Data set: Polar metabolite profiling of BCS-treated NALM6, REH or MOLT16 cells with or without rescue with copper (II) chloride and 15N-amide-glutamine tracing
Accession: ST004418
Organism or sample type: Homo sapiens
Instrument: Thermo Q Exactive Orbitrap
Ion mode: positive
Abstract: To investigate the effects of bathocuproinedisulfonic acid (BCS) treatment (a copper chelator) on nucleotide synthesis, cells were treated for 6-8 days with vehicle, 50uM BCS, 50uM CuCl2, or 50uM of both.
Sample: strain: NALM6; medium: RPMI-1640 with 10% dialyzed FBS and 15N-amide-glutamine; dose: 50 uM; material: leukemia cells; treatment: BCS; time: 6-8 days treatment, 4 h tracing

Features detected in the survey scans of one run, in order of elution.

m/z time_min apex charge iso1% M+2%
144.982 0.09 3.6e5 - - -
128.118 0.14 5.2e5 - - -
154.990 0.30 6.1e5 - - -
196.017 0.30 1.9e5 - - -
113.964 0.30 1.4e5 - - -
123.081 0.30 7.0e4 - - -
136.087 0.48 5.8e5 - - -
87.092 0.48 5.2e5 - - -
128.118 0.48 4.7e5 - - -
194.140 0.48 1.0e5 - - -
169.145 0.48 9.8e4 - - -
136.087 0.58 7.5e5 - - -
244.119 0.58 1.5e5 - - -
261.145 0.58 7.7e4 - - -
86.079 0.81 1.3e5 - - -
128.118 0.84 4.4e5 - - -
87.092 0.97 5.2e5 - - -
193.109 1.09 7.2e5 - - -
168.113 1.09 6.8e5 - - -
166.098 1.09 6.2e5 - - -
155.093 1.09 5.9e5 - - -
167.093 1.09 5.9e5 - - -
181.109 1.09 5.8e5 - - -
169.109 1.09 5.5e5 - - -
220.119 1.09 5.4e5 - - -
202.109 1.09 5.3e5 - - -
237.196 1.09 5.3e5 1 18 -
178.109 1.09 5.3e5 - - -
123.067 1.09 5.1e5 - - -
217.119 1.09 4.8e5 - - -
194.104 1.09 4.5e5 - - -
148.087 1.09 4.4e5 - - -
206.104 1.09 4.4e5 - - -
164.082 1.09 4.3e5 - - -
208.119 1.09 4.2e5 - - -
207.124 1.09 4.1e5 - - -
144.113 1.09 3.9e5 - - -
205.109 1.09 3.7e5 - - -
189.114 1.09 3.7e5 - - -
232.119 1.09 3.6e5 - - -
178.098 1.09 3.4e5 - - -
204.124 1.09 3.3e5 - - -
180.113 1.09 3.3e5 - - -
183.124 1.09 3.2e5 - - -
197.104 1.09 3.2e5 - - -
188.093 1.09 3.1e5 - - -
131.082 1.09 3.1e5 - - -
218.103 1.09 3.0e5 - - -
216.124 1.09 3.0e5 - - -
209.103 1.09 3.0e5 - - -
184.108 1.09 2.9e5 - - -
153.077 1.09 2.9e5 - - -
187.098 1.09 2.7e5 - - -
234.135 1.09 2.6e5 - - -
195.088 1.09 2.6e5 - - -
162.103 1.09 2.6e5 - - -
259.129 1.09 2.5e5 - - -
150.066 1.09 2.4e5 - - -
173.082 1.09 2.4e5 - - -
177.077 1.09 2.3e5 - - -
182.129 1.09 2.3e5 - - -
135.067 1.09 2.3e5 - - -
182.093 1.09 2.3e5 - - -
245.114 1.09 2.3e5 - - -
222.135 1.09 2.3e5 - - -
168.077 1.09 2.2e5 - - -
246.134 1.09 2.2e5 - - -
244.119 1.09 2.2e5 - - -
247.130 1.09 2.2e5 - - -
219.124 1.09 2.1e5 - - -
180.088 1.09 2.1e5 - - -
236.114 1.09 2.1e5 - - -
233.114 1.09 2.1e5 - - -
183.088 1.09 2.1e5 - - -
211.119 1.09 2.0e5 - - -
196.120 1.09 2.0e5 - - -
214.109 1.09 2.0e5 - - -
250.129 1.09 2.0e5 - - -
203.093 1.09 2.0e5 - - -
223.119 1.09 1.9e5 - - -
230.103 1.09 1.9e5 - - -
143.082 1.09 1.9e5 - - -
229.119 1.09 1.9e5 - - -
152.118 1.09 1.9e5 - - -
140.118 1.09 1.9e5 - - -
273.145 1.09 1.9e5 - - -
243.135 1.09 1.9e5 - - -
141.066 1.09 1.8e5 - - -
141.102 1.09 1.8e5 - - -
228.124 1.09 1.8e5 - - -
192.088 1.09 1.8e5 - - -
261.145 1.09 1.7e5 - - -
231.135 1.09 1.7e5 - - -
116.082 1.09 1.7e5 - - -
271.129 1.09 1.7e5 - - -
241.119 1.09 1.7e5 - - -
209.140 1.09 1.7e5 - - -
221.103 1.09 1.7e5 - - -
217.108 1.09 1.7e5 - - -
219.099 1.09 1.6e5 - - -
204.088 1.09 1.6e5 - - -
248.114 1.09 1.6e5 - - -
176.082 1.09 1.6e5 - - -
152.093 1.09 1.6e5 - - -
196.108 1.09 1.5e5 - - -
238.129 1.09 1.5e5 - - -
113.090 1.09 1.5e5 - - -
256.130 1.09 1.5e5 - - -
201.114 1.09 1.5e5 - - -
257.114 1.09 1.4e5 - - -
258.134 1.09 1.4e5 - - -
203.104 1.09 1.4e5 - - -
274.140 1.09 1.4e5 - - -
146.071 1.09 1.4e5 - - -
192.114 1.09 1.4e5 - - -
221.114 1.09 1.4e5 - - -
255.135 1.09 1.4e5 - - -
155.082 1.09 1.4e5 - - -
230.139 1.09 1.3e5 - - -
235.119 1.09 1.3e5 - - -
262.129 1.09 1.3e5 - - -
225.134 1.09 1.3e5 - - -
174.078 1.09 1.3e5 - - -
179.130 1.09 1.3e5 - - -
263.124 1.09 1.3e5 - - -
235.130 1.09 1.3e5 - - -
182.104 1.09 1.3e5 - - -
207.088 1.09 1.3e5 - - -
222.099 1.09 1.3e5 - - -
227.104 1.09 1.3e5 - - -
160.087 1.09 1.3e5 - - -
157.097 1.09 1.2e5 - - -
190.098 1.09 1.2e5 - - -
200.093 1.09 1.2e5 - - -
151.087 1.09 1.2e5 - - -
210.099 1.09 1.2e5 - - -
199.119 1.09 1.2e5 - - -
224.114 1.09 1.2e5 - - -
289.140 1.09 1.2e5 - - -
286.140 1.09 1.2e5 - - -
186.124 1.09 1.2e5 - - -
221.140 1.09 1.2e5 - - -
215.104 1.09 1.2e5 - - -
203.130 1.09 1.2e5 - - -
277.140 1.09 1.2e5 - - -
249.145 1.09 1.1e5 - - -
282.145 1.09 1.1e5 - - -
248.150 1.09 1.1e5 - - -
210.135 1.09 1.1e5 - - -
298.140 1.09 1.1e5 - - -
285.145 1.09 1.1e5 - - -
237.134 1.09 1.1e5 - - -
275.124 1.09 1.1e5 - - -
166.109 1.09 1.1e5 - - -
212.114 1.09 1.1e5 - - -
181.072 1.09 1.1e5 - - -
157.109 1.09 9.6e4 - - -
275.161 1.09 9.6e4 - - -
198.124 1.09 9.5e4 - - -
234.098 1.09 9.3e4 - - -
226.109 1.09 9.3e4 - - -
135.056 1.09 9.3e4 - - -
236.150 1.09 9.3e4 - - -
180.077 1.09 9.1e4 - - -
260.114 1.09 9.0e4 - - -
252.145 1.09 9.0e4 - - -
133.076 1.09 9.0e4 - - -
162.067 1.09 8.9e4 - - -
257.150 1.09 8.9e4 - - -
226.130 1.09 8.9e4 - - -
270.145 1.09 8.8e4 - - -
127.098 1.09 8.8e4 - - -
139.062 1.09 8.6e4 - - -
143.118 1.09 8.6e4 - - -
152.101 1.09 8.3e4 - - -
149.071 1.09 8.1e4 - - -
288.156 1.09 8.1e4 - - -
208.108 1.09 7.9e4 - - -
169.097 1.09 7.7e4 - - -
153.066 1.09 7.6e4 - - -
198.099 1.09 6.9e4 - - -
151.062 1.09 6.6e4 - - -
128.118 1.35 3.0e5 - - -
247.130 1.45 1.5e5 - - -
271.129 1.45 9.6e4 - - -
277.140 1.45 8.6e4 - - -
237.134 1.45 8.6e4 - - -
275.124 1.45 8.3e4 - - -
221.114 1.45 7.7e4 - - -
289.140 1.45 7.6e4 - - -
257.114 1.45 7.2e4 - - -
162.078 1.45 7.2e4 - - -
248.150 1.45 7.1e4 - - -
286.140 1.45 6.9e4 - - -
300.155 1.45 6.8e4 - - -
181.072 1.45 6.8e4 - - -
182.191 1.55 4.4e5 - - -
87.092 1.58 4.1e5 - - -
113.082 1.58 6.7e4 - - -
119.082 1.60 1.3e5 - - -
